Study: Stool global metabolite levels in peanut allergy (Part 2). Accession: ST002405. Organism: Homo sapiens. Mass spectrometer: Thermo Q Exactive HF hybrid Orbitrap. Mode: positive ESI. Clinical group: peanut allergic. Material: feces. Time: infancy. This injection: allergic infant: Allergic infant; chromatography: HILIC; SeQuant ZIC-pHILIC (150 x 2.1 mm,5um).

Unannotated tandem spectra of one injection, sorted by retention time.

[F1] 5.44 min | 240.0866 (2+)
BEGIN PEAKS
x 94.066, y 7
x 111.045, y 3
x 122.060, y 5
x 123.068, y 22
x 138.055, y 3
x 150.055, y 18
x 166.086, y 2
x 194.081, y 23
x 222.077, y 2
x 240.086, y 100
END PEAKS

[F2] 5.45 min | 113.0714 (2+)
BEGIN PEAKS
x 68.050, y 12
x 70.030, y 3
x 95.061, y 100
x 113.071, y 64
END PEAKS

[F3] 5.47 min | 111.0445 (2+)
BEGIN PEAKS
x 53.040, y 4
x 55.055, y 58
x 65.039, y 20
x 69.034, y 17
x 75.298, y 4
x 78.608, y 4
x 82.042, y 4
x 83.050, y 100
x 111.044, y 64
x 121.785, y 4
END PEAKS

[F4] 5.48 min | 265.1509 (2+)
BEGIN PEAKS
x 60.082, y 22
x 79.055, y 19
x 81.071, y 19
x 85.029, y 75
x 91.055, y 42
x 93.070, y 22
x 161.604, y 23
x 174.612, y 39
x 195.636, y 100
x 364.249, y 24
END PEAKS

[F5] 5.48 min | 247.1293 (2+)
BEGIN PEAKS
x 60.082, y 22
x 82.066, y 40
x 110.060, y 56
x 151.087, y 23
x 152.071, y 21
x 167.082, y 21
x 169.097, y 55
x 188.071, y 54
x 211.108, y 100
x 229.118, y 76
END PEAKS

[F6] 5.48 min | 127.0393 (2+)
BEGIN PEAKS
x 53.040, y 9
x 78.555, y 3
x 81.034, y 25
x 109.029, y 100
x 127.039, y 28
END PEAKS

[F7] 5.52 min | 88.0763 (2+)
BEGIN PEAKS
x 53.040, y 4
x 58.935, y 3
x 70.066, y 100
x 71.050, y 15
x 78.530, y 3
x 88.076, y 86
END PEAKS

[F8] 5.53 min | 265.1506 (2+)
BEGIN PEAKS
x 60.082, y 22
x 81.070, y 21
x 85.029, y 83
x 91.055, y 37
x 105.070, y 21
x 141.589, y 19
x 167.604, y 24
x 174.612, y 47
x 195.636, y 100
x 364.247, y 23
END PEAKS

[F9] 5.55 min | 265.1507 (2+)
BEGIN PEAKS
x 60.082, y 20
x 81.071, y 20
x 85.029, y 81
x 91.055, y 31
x 93.070, y 22
x 105.070, y 20
x 141.589, y 22
x 174.612, y 35
x 195.636, y 100
x 364.248, y 21
END PEAKS

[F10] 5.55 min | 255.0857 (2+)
BEGIN PEAKS
x 69.034, y 7
x 70.066, y 32
x 81.034, y 3
x 98.061, y 11
x 125.071, y 9
x 167.118, y 4
x 195.113, y 30
x 219.066, y 4
x 238.119, y 100
x 255.085, y 14
END PEAKS

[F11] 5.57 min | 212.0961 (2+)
BEGIN PEAKS
x 70.066, y 18
x 125.071, y 36
x 153.066, y 6
x 195.077, y 100
x 212.095, y 18
END PEAKS

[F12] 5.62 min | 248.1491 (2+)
BEGIN PEAKS
x 60.082, y 11
x 81.034, y 8
x 115.063, y 12
x 184.133, y 26
x 188.071, y 8
x 189.074, y 22
x 194.082, y 8
x 202.144, y 18
x 230.139, y 100
x 248.149, y 24
END PEAKS
